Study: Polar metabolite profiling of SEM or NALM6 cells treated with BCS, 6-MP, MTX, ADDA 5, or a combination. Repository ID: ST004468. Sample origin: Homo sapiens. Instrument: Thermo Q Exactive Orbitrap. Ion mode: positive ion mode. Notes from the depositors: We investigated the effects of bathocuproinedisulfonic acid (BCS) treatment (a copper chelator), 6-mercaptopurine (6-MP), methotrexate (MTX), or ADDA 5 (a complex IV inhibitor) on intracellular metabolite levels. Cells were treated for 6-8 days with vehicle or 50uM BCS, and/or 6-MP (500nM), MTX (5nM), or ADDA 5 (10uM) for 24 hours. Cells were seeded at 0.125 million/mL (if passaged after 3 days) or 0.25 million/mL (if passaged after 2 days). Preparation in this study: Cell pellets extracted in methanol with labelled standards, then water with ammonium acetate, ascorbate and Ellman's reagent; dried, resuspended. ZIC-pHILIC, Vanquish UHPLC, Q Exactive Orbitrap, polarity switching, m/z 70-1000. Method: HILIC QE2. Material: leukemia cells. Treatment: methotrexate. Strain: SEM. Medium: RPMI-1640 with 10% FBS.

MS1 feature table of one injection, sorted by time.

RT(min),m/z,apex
10.52,187.021,1.9e5
10.52,210.040,1.9e5
10.52,441.035,1.4e5
10.52,190.050,1.4e5
10.52,96.081,1.3e5
10.55,288.071,7.0e5
10.55,262.103,2.6e5
10.55,246.985,2.4e5
10.55,228.050,2.1e5
10.55,218.077,1.7e5
10.55,140.126,1.6e5
10.55,444.077,1.5e5
10.57,171.040,2.4e5
10.57,232.140,1.5e5
10.57,414.076,1.3e5
10.60,337.087,1.4e6
10.60,359.069,3.6e5
10.60,392.081,1.7e5
10.62,246.060,3.6e5
10.62,439.020,3.0e5
10.62,201.051,2.8e5
10.65,146.165,1.4e5
10.67,371.129,1.3e6
10.67,375.089,3.5e5
10.67,209.003,2.9e5
10.67,353.107,2.8e5
10.67,475.094,1.9e5
10.70,248.087,1.9e5
10.72,335.073,5.9e5
10.72,332.108,4.2e5
10.72,347.058,3.7e5
10.72,626.118,2.4e5
10.72,290.145,1.9e5
10.72,357.055,1.4e5
10.75,95.060,4.6e5
10.75,390.102,2.9e5
10.75,481.129,1.7e5
10.75,119.090,1.5e5
10.80,598.000,1.1e6
10.80,319.076,9.4e5
10.80,280.066,3.9e5
10.80,317.047,1.9e5
10.80,602.955,1.3e5
10.82,262.050,1.4e6
10.82,230.027,9.7e5
10.82,339.103,9.3e5
10.82,295.077,6.9e5
10.82,306.081,5.9e5
10.82,223.075,3.9e5
10.82,342.042,3.2e5
10.82,203.052,3.2e5
10.85,394.097,3.5e5
10.85,430.108,1.7e5
10.85,325.064,1.6e5
10.85,517.129,1.5e5
10.87,289.066,3.2e5
10.87,385.027,2.3e5
10.90,329.061,8.7e5
10.90,360.054,3.5e5
10.90,336.103,1.5e5
10.90,299.037,1.3e5
10.92,346.076,3.0e5
10.92,161.056,1.6e5
10.92,277.055,1.4e5
10.97,484.129,7.7e5
10.97,362.069,5.7e5
10.97,467.101,3.2e5
10.97,385.038,2.2e5
10.97,512.161,1.6e5
10.97,322.112,1.3e5
10.97,505.058,1.3e5
10.99,377.082,9.8e5
10.99,318.081,6.5e5
10.99,363.103,2.0e5
10.99,273.037,1.8e5
11.02,318.092,3.4e5
11.02,243.061,2.2e5
11.02,385.086,1.9e5
11.04,261.071,1.6e6
11.04,389.080,4.4e5
11.04,288.082,1.6e5
11.04,323.080,1.4e5
11.07,277.102,1.6e6
11.07,231.097,1.4e6
11.07,321.092,1.4e6
11.07,136.062,1.3e6
11.07,249.108,1.0e6
11.07,260.076,7.4e5
11.07,216.087,7.1e5
11.07,213.087,6.2e5
11.07,195.076,4.3e5
11.07,247.092,3.7e5
11.07,295.113,3.5e5
11.07,259.092,3.4e5
11.07,448.120,2.6e5
11.07,167.154,2.2e5
11.07,229.082,1.9e5
11.07,97.027,1.6e5
11.07,201.087,1.6e5
11.07,274.103,1.4e5
